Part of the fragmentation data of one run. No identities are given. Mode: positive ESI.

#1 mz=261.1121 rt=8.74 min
261.1136:999 259.1400:216 245.2204:103 242.1268:126 237.8864:159 227.1689:139 227.1389:120 225.1554:153 203.0900:242 191.8893:110 159.0908:216 123.0822:166 107.0095:126 103.0050:153

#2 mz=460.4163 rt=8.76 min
271.2460:460 257.2269:415 203.1818:589 189.1663:480 177.1674:375 149.1363:999 123.1224:385 111.1156:589 109.1040:559 107.0877:470 105.0772:385 101.9165:375 95.0897:400 81.0839:375

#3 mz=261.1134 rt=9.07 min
261.1121:999 259.0345:87 243.1581:55 234.0757:55 215.8946:123 207.8599:79 191.1494:160 183.0930:136 176.7871:107 172.1243:165 169.0943:87 168.0722:126 162.0429:115 134.0633:136

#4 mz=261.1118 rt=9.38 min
261.1149:999 233.8931:131 225.1481:74 130.0794:102

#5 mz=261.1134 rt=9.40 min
261.1128:999 259.1686:51 253.1747:84 230.8718:61 227.1717:100 226.1602:84 199.1293:82 183.1331:108 172.1032:50 158.0943:88 154.9410:87 137.0998:66 118.9602:80 103.0534:59

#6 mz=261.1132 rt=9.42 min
261.1148:999 231.1227:132 225.1510:189 217.1932:45 205.0464:147 184.1002:90 183.0848:153 176.0028:135 158.9980:144 149.1227:165 135.0894:167 133.0456:129 119.1121:81 109.1234:108

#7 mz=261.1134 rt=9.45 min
259.0985:772 257.9192:484 233.9115:863 225.1512:333 221.1810:469 220.1682:303 209.1688:666 202.1055:545 197.1569:712 184.8915:621 184.1127:953 149.1302:999 138.9332:968 125.0973:636

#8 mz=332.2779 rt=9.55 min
330.3400:46 315.2542:56 243.1949:55 216.1552:46 169.1872:50 151.1385:47 150.1200:265 149.9700:51 149.1459:55 149.1186:999 128.8823:43 125.0760:48 105.0761:111 99.1207:39

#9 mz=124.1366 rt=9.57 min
124.1363:999 118.0685:51 107.1101:22 106.0695:25 95.1200:55 93.0258:30

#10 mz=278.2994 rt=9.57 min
278.2998:999 234.2296:58 233.2232:235 218.1928:92 208.2060:57 207.2003:62 205.1770:92 198.1575:64 193.1739:97 192.1637:60 191.1617:167 117.1177:75 106.1155:57 105.1119:146

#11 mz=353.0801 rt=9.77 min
353.0802:583 351.3031:243 351.2178:999 350.9306:228 313.1910:269 305.1835:274 293.1743:238 277.1971:254 233.2460:335 173.1584:365 165.1241:304 130.1609:289 117.9629:284 115.1132:360

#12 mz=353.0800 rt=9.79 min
351.2762:346 351.2139:999 351.1189:500 334.3003:653 334.1985:346 333.1564:327 306.0759:346 283.9622:295 227.1264:295 173.1595:397 172.1186:352 152.1035:378 117.0942:314 116.0682:352

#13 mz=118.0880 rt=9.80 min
118.0885:999 114.9573:165

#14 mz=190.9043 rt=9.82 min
174.1038:656 168.0024:999 148.0879:614 146.9122:813 134.9253:86 133.0753:642 108.1310:86

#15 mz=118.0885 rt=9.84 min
118.0889:999 98.9565:200

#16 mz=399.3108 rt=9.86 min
399.3096:999 397.2485:73 397.0109:93 357.3162:65 352.6758:71 332.9760:82 327.2085:71 321.3524:69 311.3085:67 310.2117:78 233.9084:73 180.1436:70 143.1232:70 88.9297:94

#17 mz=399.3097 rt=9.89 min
399.3079:999 397.2882:50 383.2727:48 360.9508:60 352.8171:56 337.1075:110 297.1732:74 267.1655:52 266.1463:51 190.9032:59 178.1532:71 153.1622:54 106.0472:47 104.0324:61

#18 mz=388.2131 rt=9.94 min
388.2076:999 386.2888:509 386.2744:463 386.2450:546 386.0461:592 323.0444:453 319.0872:546 295.1902:490 233.0828:536 229.1091:500 219.0228:564 189.1106:481 184.8865:610 163.0790:971

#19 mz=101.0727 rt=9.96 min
101.0743:999 98.0092:453 97.9623:158 97.0319:223 92.9539:155 92.0038:172 91.1194:180 89.0036:356 88.9766:165 81.9634:90 79.0200:241

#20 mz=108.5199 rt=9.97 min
106.0699:161 99.0146:192 98.0158:999 97.0142:237 96.0106:398 95.0139:175 93.9570:223 91.9409:138 90.9486:186 89.9420:152 89.0113:251 87.0055:991 86.0092:133 78.0019:192

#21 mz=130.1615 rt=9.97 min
130.1616:999 124.0545:18 120.0251:23 119.0167:22 113.9642:54 111.0228:106 106.9644:18 100.0151:20 97.0146:21 90.9505:24 90.0617:21 88.9521:20 87.9874:19 84.9607:19

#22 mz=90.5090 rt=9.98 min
89.0046:355 88.0262:304 88.0059:533 87.0520:55 87.0062:999 82.9996:51 79.0194:215 79.0022:137 78.0009:182

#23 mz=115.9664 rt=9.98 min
115.9664:999 113.9640:180 112.9587:76 110.9606:76 104.0102:100 97.9327:70 97.0671:133 95.0042:95 94.0167:112 92.9692:93 92.9485:80 88.9353:92 83.0920:92 74.9382:85

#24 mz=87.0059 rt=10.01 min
87.0065:999 78.0009:320 77.0034:159 74.9365:105

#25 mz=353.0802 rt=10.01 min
353.0795:999 351.2084:352 342.8593:270 342.3626:282 314.8015:266 311.0274:258 301.2234:237 296.0707:373 290.0442:262 271.0196:311 267.1621:242 235.0524:266 188.8584:233 141.9790:233

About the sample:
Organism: Homo sapiens
Mass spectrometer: maXis
Preparation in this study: Swab samples, reversed-phase C18 column, positive ion mode LC-MS on a maXis qTOF instrument.
Material: swab, ear
Method: C18 column, positive mode, maXis
Dataset: Surferbiome Morocco
